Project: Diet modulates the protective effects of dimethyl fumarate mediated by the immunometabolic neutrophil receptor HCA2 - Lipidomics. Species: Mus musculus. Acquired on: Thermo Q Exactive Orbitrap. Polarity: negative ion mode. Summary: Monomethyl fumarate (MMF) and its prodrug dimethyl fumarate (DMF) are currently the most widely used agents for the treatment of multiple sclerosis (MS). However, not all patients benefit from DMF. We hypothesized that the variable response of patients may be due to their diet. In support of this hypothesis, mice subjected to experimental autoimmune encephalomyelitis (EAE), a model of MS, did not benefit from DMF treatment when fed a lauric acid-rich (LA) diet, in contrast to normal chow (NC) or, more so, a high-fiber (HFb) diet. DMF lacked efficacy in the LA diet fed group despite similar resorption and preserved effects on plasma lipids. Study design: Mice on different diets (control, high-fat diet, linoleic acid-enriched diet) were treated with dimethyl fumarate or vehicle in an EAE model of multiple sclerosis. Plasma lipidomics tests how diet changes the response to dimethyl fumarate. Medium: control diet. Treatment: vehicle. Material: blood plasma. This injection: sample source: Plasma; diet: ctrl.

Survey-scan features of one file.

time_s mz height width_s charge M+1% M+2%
832 994.905 5.2e4 14 2 118 -
832 1258.761 5.2e4 12 - - -
832 1686.879 5.1e4 12 1 86 -
832 1594.835 4.8e4 14 1 108 -
832 1553.869 4.8e4 14 - - -
832 367.225 4.7e4 12 - - -
832 1092.646 4.5e4 11 - - -
832 1062.892 4.3e4 16 - - -
832 1664.831 4.3e4 11 - - -
832 367.476 3.9e4 10 - - -
832 1197.618 3.9e4 25 - - -
832 1265.603 3.9e4 21 - - -
832 1527.851 3.8e4 12 - - -
832 1707.856 3.8e4 10 - - -
832 887.690 3.8e4 16 - - -
832 970.617 3.7e4 14 - - -
832 859.431 3.7e4 14 - - -
832 890.557 3.6e4 13 - - -
832 1028.899 3.5e4 14 2 96 -
832 1401.578 3.2e4 10 - - -
832 1190.774 3.1e4 10 - - -
832 1125.571 2.8e4 12 - - -
834 956.670 3.8e5 14 1 52 20
834 610.580 3.7e5 10 1 37 -
834 857.679 3.6e5 30 1 47 12
834 878.653 3.5e5 14 1 51 47
834 656.586 1.9e5 14 1 53 -
834 1008.719 1.6e5 19 1 56 -
834 925.667 1.1e5 31 1 53 -
834 1024.660 8.0e4 14 1 76 -
834 962.719 7.9e4 10 1 62 -
834 646.557 6.8e4 11 - - -
834 1061.641 5.9e4 28 1 57 -
834 673.576 5.2e4 10 - - -
834 1662.828 4.6e4 10 - - -
834 1129.629 4.3e4 28 1 70 -
834 1160.638 3.6e4 14 - - -
834 1621.861 3.2e4 12 - - -
837 1452.898 1.1e5 13 1 83 50
837 624.560 4.8e4 11 - - -
837 1220.811 3.5e4 11 - - -
839 1076.707 3.8e4 16 1 81 -
839 578.554 3.5e4 9 - - -
839 1168.535 3.0e4 10 1 61 -
839 695.550 3.0e4 11 - - -
839 789.649 2.9e4 10 - - -
839 870.651 2.7e4 13 - - -
840 828.596 6.4e5 15 1 56 -
840 846.567 3.1e5 15 1 46 -
840 788.584 2.7e5 18 1 48 23
840 820.611 2.3e5 20 1 45 17
840 849.674 2.3e5 15 1 52 16
840 914.555 1.6e5 15 1 59 16
840 982.543 1.5e5 13 1 54 16
840 896.584 1.4e5 15 1 58 -
840 1050.530 9.7e4 13 1 55 -
840 964.572 8.7e4 13 1 49 -
840 790.544 7.3e4 10 - - -
840 1118.518 6.7e4 13 1 51 -
840 1254.489 4.3e4 10 - - -
840 856.572 4.2e4 10 1 52 -
840 724.532 3.3e4 11 - - -
840 1054.640 2.9e4 13 - - -
843 1500.920 2.0e5 13 1 84 43
843 918.664 1.7e5 23 1 56 -
843 873.676 1.3e5 18 1 54 -
843 734.500 1.2e5 90 - - -
843 740.564 7.7e4 13 1 57 -
843 1032.559 6.4e4 13 1 54 -
843 1100.546 4.9e4 13 1 59 -
843 1186.505 4.3e4 10 1 64 -
843 941.663 2.9e4 11 - - -
843 605.890 2.8e4 38 - - -
845 862.667 6.1e5 14 1 56 18
845 766.579 3.9e5 12 1 49 12
845 1265.815 1.6e5 12 1 74 26
845 1021.612 9.6e4 20 1 57 -
845 752.563 9.0e4 13 1 36 -
845 834.567 8.5e4 13 1 56 -
845 998.645 7.1e4 12 - - -
845 1157.588 5.5e4 20 1 61 -
845 986.652 4.3e4 20 1 49 -
845 906.695 4.2e4 9 - - -
845 1333.802 3.9e4 12 1 58 -
845 1293.563 3.7e4 13 1 65 -
845 1004.621 3.3e4 21 - - -
845 888.599 2.8e4 15 - - -
847 930.655 2.0e5 12 1 56 -
847 757.625 1.9e5 18 1 55 14
847 852.636 1.8e5 12 1 50 47
847 953.624 1.3e5 20 1 55 18
847 1225.577 4.9e4 20 1 45 -
847 902.555 4.0e4 12 - - -
847 525.433 3.9e4 20 - - -
847 665.506 3.7e4 79 - - -
847 1066.631 2.8e4 9 - - -
850 885.639 2.5e5 23 1 51 15
850 662.612 1.1e5 14 1 57 -
850 708.618 8.8e4 12 1 35 -
850 1089.600 7.3e4 20 1 54 -
850 792.593 4.5e4 9 1 71 -
850 948.559 3.4e4 14 - - -
850 698.589 2.9e4 16 - - -
852 938.555 6.7e5 12 1 53 17
852 1006.542 5.2e5 12 1 57 18
852 1074.529 3.8e5 12 1 56 21
852 812.584 3.4e5 14 1 49 -
852 1142.517 2.4e5 15 1 63 27
852 884.643 2.3e5 22 - - -
852 869.681 2.1e5 18 1 52 18
852 1210.504 1.7e5 15 1 60 -
852 1278.490 1.3e5 15 1 64 -
852 1346.478 9.4e4 15 1 65 -
852 982.602 8.4e4 23 1 50 -
852 860.538 7.7e4 12 1 56 -
852 996.513 7.7e4 12 1 56 37
852 1050.590 6.8e4 20 1 50 -
852 786.605 6.8e4 20 1 53 -
852 887.558 6.7e4 12 1 38 -
852 880.571 6.7e4 12 1 43 -
852 948.510 6.5e4 10 1 51 -
852 1118.578 5.9e4 19 1 53 -
852 928.526 5.8e4 12 1 62 -
852 1186.563 5.0e4 18 1 56 -
852 1016.497 4.6e4 10 - - -
852 1132.486 4.5e4 12 - - -
852 1088.545 4.5e4 10 - - -
852 1482.456 4.3e4 13 1 69 -
852 1292.506 4.3e4 10 - - -
852 1091.517 4.2e4 10 - - -
852 1483.911 3.9e4 14 - - -
852 1156.532 3.8e4 10 - - -
852 1360.490 3.5e4 10 - - -
852 955.545 3.5e4 10 - - -
852 1147.786 3.5e4 10 1 57 -
852 1152.470 3.3e4 10 - - -
852 1179.786 3.1e4 9 - - -
852 1224.517 3.1e4 10 - - -
852 1020.559 3.0e4 10 - - -
852 1023.533 2.9e4 10 - - -
852 1200.472 2.9e4 10 - - -
852 932.533 2.7e4 13 - - -
855 914.616 1.2e5 23 1 64 -
855 1178.539 6.2e4 13 1 66 -
855 1414.465 6.1e4 15 1 62 -
855 1193.793 5.3e4 12 1 93 -
855 937.672 5.2e4 29 1 42 -
855 1314.513 4.0e4 10 - - -
855 1254.550 3.3e4 19 - - -
855 686.427 3.2e4 37 - - -
855 1084.485 3.1e4 10 - - -
857 840.660 6.5e5 14 1 46 -
857 910.658 3.4e5 22 - - -
857 906.588 3.0e5 13 1 56 18
857 794.655 2.9e5 14 1 50 16
857 960.635 2.5e5 22 1 56 -
857 974.575 1.7e5 13 1 59 17
857 1028.623 1.5e5 18 1 48 -
857 1042.563 1.3e5 16 1 59 22
857 1096.611 1.1e5 22 1 55 -
857 908.648 1.0e5 16 1 55 -
857 830.633 1.0e5 7 - - -
857 1164.599 8.8e4 16 1 53 -
857 1110.551 8.8e4 13 1 70 -
857 1246.527 4.5e4 11 - - -
857 854.674 4.1e4 19 - - -
857 922.657 3.5e4 15 - - -
859 865.619 8.4e4 16 - - -
859 1232.585 5.8e4 18 1 66 -
859 1008.662 5.8e4 11 - - -
859 1495.912 3.5e4 21 - - -
859 1436.550 3.4e4 11 - - -
859 547.959 2.8e4 81 - - -
862 826.681 5.7e5 13 1 52 14
862 940.674 1.6e5 13 1 60 -
862 1225.819 1.4e5 13 1 70 32
862 1179.814 8.5e4 11 1 60 -
862 864.659 7.6e4 19 1 47 -
862 978.646 5.8e4 18 - - -
862 1300.573 4.6e4 16 1 53 -
862 916.713 4.1e4 9 - - -
862 1368.560 3.5e4 14 - - -
862 1046.633 3.2e4 16 - - -
863 841.615 7.0e4 19 - - -
863 944.679 6.0e4 22 1 65 -
863 1206.569 3.8e4 20 - - -
863 810.651 3.0e4 9 - - -
863 300.006 2.8e4 79 - - -
866 848.582 6.1e5 15 1 52 10
866 666.512 5.7e5 166 - - -
866 588.899 4.0e5 21 1 12 -
866 655.338 3.9e5 10 1 43 62
866 520.911 3.8e5 20 1 9 -
866 916.570 3.2e5 15 1 56 20
866 984.557 3.0e5 12 1 48 14
866 702.547 2.8e5 12 1 46 -
866 742.578 2.5e5 12 1 52 -
866 656.888 2.4e5 25 - - -
866 689.411 2.3e5 10 1 38 -
866 724.875 2.0e5 23 - - -
866 1052.545 1.9e5 10 1 66 -
866 534.927 1.6e5 12 - - -
866 1120.532 1.5e5 12 1 71 -
866 602.915 1.4e5 35 - - -
866 679.381 1.4e5 10 - - -
866 934.619 1.3e5 17 1 47 -
866 670.903 1.3e5 15 - - -
866 452.924 1.3e5 21 - - -
866 734.445 1.2e5 10 1 42 -
866 1188.518 1.2e5 10 1 69 -
866 792.862 1.1e5 23 - - -
866 1256.504 9.8e4 12 1 76 -
866 316.948 9.6e4 26 - - -
866 720.393 8.6e4 12 1 52 -
866 378.154 8.0e4 24 - - -
866 1324.493 7.9e4 10 - - -
866 311.169 7.7e4 93 - - -
866 710.363 7.4e4 10 - - -
866 578.871 7.3e4 25 - - -
866 646.858 7.2e4 19 - - -
866 564.938 6.6e4 22 - - -
866 632.926 6.6e4 14 - - -
866 466.939 6.3e4 21 - - -
866 384.936 6.1e4 25 - - -
866 510.882 6.0e4 30 - - -
866 714.847 5.8e4 19 - - -
866 681.380 5.7e4 10 - - -
866 770.534 5.6e4 10 - - -
866 860.851 5.3e4 23 - - -
866 806.878 5.2e4 23 - - -
866 496.951 5.2e4 20 - - -
866 700.914 5.0e4 21 - - -
866 344.999 4.9e4 93 - - -
866 892.457 4.0e4 76 1 53 -
866 598.855 3.9e4 40 - - -
866 1274.558 3.8e4 11 - - -
866 565.127 3.7e4 41 - - -
866 582.882 3.7e4 28 - - -
866 326.188 3.6e4 23 - - -
866 497.140 3.6e4 73 - - -
866 1342.544 3.5e4 10 - - -
866 592.886 3.5e4 9 - - -
866 1071.597 3.4e4 12 - - -
866 408.907 3.4e4 21 - - -
866 666.843 3.2e4 40 - - -
866 734.831 3.1e4 21 - - -
866 630.888 3.0e4 41 - - -
866 782.834 3.0e4 35 - - -
866 1102.550 2.9e4 33 - - -
866 874.866 2.9e4 37 - - -
866 967.577 2.8e4 21 - - -
866 932.604 2.8e4 29 - - -
866 596.898 2.7e4 27 - - -
866 680.858 2.7e4 18 - - -
868 792.615 3.4e5 21 1 55 12
868 768.638 2.9e5 17 1 60 17
868 754.577 2.3e5 14 1 48 -
868 680.622 9.9e4 14 - - -
868 738.890 9.4e4 23 - - -
868 311.202 8.9e4 18 - - -
868 692.385 7.9e4 10 - - -
868 339.201 7.5e4 101 1 29 -
868 459.328 5.3e4 24 - - -
868 394.891 5.1e4 41 - - -
868 896.638 5.1e4 14 1 84 -
868 960.445 4.3e4 43 - - -
868 928.839 4.2e4 23 - - -
868 810.565 3.9e4 12 - - -
868 928.591 2.7e4 16 - - -
868 1028.434 2.7e4 40 - - -
871 814.643 4.8e5 17 1 58 -
871 783.640 4.6e5 20 1 44 15
871 766.542 4.0e5 14 1 54 14
871 984.710 4.0e5 14 1 68 21
871 914.657 2.2e5 14 1 53 -
871 836.641 2.1e5 14 1 50 44
871 1115.613 2.0e5 20 1 49 21
871 1550.893 1.4e5 14 - - -
871 1052.697 1.3e5 14 1 62 -
871 1508.924 1.3e5 12 1 88 -
871 1319.574 9.4e4 18 1 66 -
871 982.646 5.9e4 12 - - -
871 1455.548 5.2e4 17 1 72 -
871 860.602 4.0e4 14 - - -
871 1523.537 3.7e4 14 - - -
871 758.572 3.2e4 11 - - -
871 409.312 3.0e4 76 - - -
871 1048.762 2.8e4 14 - - -
871 342.000 2.8e4 40 - - -
874 911.651 6.5e5 20 1 59 16
874 979.638 3.5e5 20 1 50 17
874 1047.626 2.3e5 17 1 53 19
874 796.550 2.0e5 12 1 45 -
874 1183.600 1.5e5 17 1 54 -
874 1470.906 1.5e5 14 1 72 -
874 864.537 1.0e5 12 1 46 -
874 1251.586 1.0e5 20 1 64 23
874 932.526 9.3e4 12 - - -
874 1387.562 8.4e4 17 - - -
874 1000.517 7.7e4 18 - - -
874 862.599 5.6e4 14 - - -
874 1068.504 5.6e4 12 - - -
874 954.606 4.3e4 12 - - -
874 1105.582 3.5e4 12 - - -
874 1037.595 3.3e4 12 - - -
877 1008.557 6.6e5 12 1 57 -
877 1076.544 5.1e5 12 1 47 -
877 1144.531 3.3e5 12 1 63 -
877 1212.518 2.4e5 12 1 54 -
877 1280.505 2.0e5 9 - - -
877 1016.728 1.8e5 12 1 73 -
877 882.586 1.7e5 12 - - -
877 950.574 9.6e4 12 - - -
877 962.647 9.5e4 15 - - -
877 862.552 7.9e4 12 - - -
877 1018.562 6.8e4 12 - - -
877 886.619 6.6e4 17 - - -
877 930.540 6.1e4 12 - - -
877 898.655 5.2e4 12 - - -
877 1030.635 5.1e4 17 - - -
877 824.471 4.4e4 81 - - -
877 1098.621 3.7e4 25 - - -
877 1309.543 3.3e4 12 - - -
877 1241.560 3.3e4 12 - - -
883 818.630 5.6e5 23 1 59 13
883 914.552 5.6e5 14 - - -
883 1265.597 5.5e5 11 - - -
883 894.660 5.2e5 26 1 58 13
883 982.538 3.8e5 11 - - -
883 1333.585 3.7e5 11 - - -
883 1469.563 1.5e5 14 - - -
883 758.608 6.5e4 17 - - -
885 1591.249 6.6e5 11 1 97 46
885 2010.285 4.0e5 18 1 102 79
885 983.620 3.3e5 20 - - -
885 1139.579 2.7e5 21 1 71 -
885 704.561 2.7e5 14 - - -
885 842.630 2.5e5 14 - - -
885 2078.273 2.3e5 20 1 118 95
885 936.631 2.2e5 23 1 62 -
885 2147.261 2.0e5 20 - - -
885 1076.659 1.6e5 20 - - -
885 1123.611 1.6e5 20 - - -
885 1105.663 9.9e4 18 - - -
889 874.666 6.3e5 18 1 53 -
889 1071.591 4.7e5 11 1 44 18
889 824.663 4.1e5 14 1 75 -
889 2686.973 3.9e5 13 1 170 -
889 1007.665 3.8e5 20 - - -
889 987.633 3.6e5 18 - - -
889 1017.620 3.6e5 11 - - -
889 942.653 2.9e5 29 1 50 -
889 2823.944 2.6e5 15 - - -
889 1025.590 2.4e5 32 - - -
889 2754.963 2.4e5 13 1 175 -
889 1885.276 2.3e5 15 - - -
889 969.689 2.3e5 20 1 46 -
889 857.811 2.0e5 15 - - -
889 1953.256 1.9e5 20 1 57 -
889 1817.287 1.9e5 11 1 125 -
889 1889.329 1.8e5 15 - - -
889 1728.313 1.7e5 13 1 90 101
889 1957.317 1.7e5 18 - - -
889 1105.854 1.6e5 15 - - -
889 1002.604 1.5e5 18 - - -
889 799.602 1.4e5 11 - - -
889 1824.314 1.4e5 15 - - -
889 1053.611 1.2e5 35 - - -
889 1933.270 1.1e5 20 - - -
891 1611.624 7.3e5 13 - - -
891 2550.999 7.0e5 13 1 170 -
891 2295.568 6.9e5 9 1 155 109
891 1646.119 6.4e5 9 - - -
891 1204.787 5.4e5 9 - - -
891 2618.984 5.1e5 15 1 203 -
891 915.635 4.9e5 20 1 59 49
891 1238.776 4.4e5 12 - - -
891 2365.567 3.8e5 9 - - -
891 2363.555 3.6e5 9 - - -
891 742.540 3.4e5 18 - - -
891 1205.288 3.4e5 13 - - -
891 293.176 3.2e5 33 - - -
891 920.676 2.9e5 18 1 56 -
891 650.610 2.8e5 15 1 47 -
891 696.615 2.2e5 15 - - -
891 1661.331 2.1e5 13 - - -
891 2757.957 2.1e5 13 - - -
891 1681.319 1.9e5 13 1 155 -
891 1820.336 1.9e5 15 1 94 -
891 1055.621 1.6e5 23 - - -
891 1146.614 1.6e5 20 - - -
891 1156.671 1.6e5 18 1 80 -
891 1796.300 1.5e5 13 1 111 97
891 803.565 1.0e5 79 - - -
894 664.590 7.1e5 12 - - -
894 361.163 4.8e5 33 1 27 -
894 618.583 4.3e5 12 - - -
894 1618.877 4.1e5 15 1 77 -
894 794.650 3.7e5 18 - - -
894 798.567 3.2e5 12 1 51 -
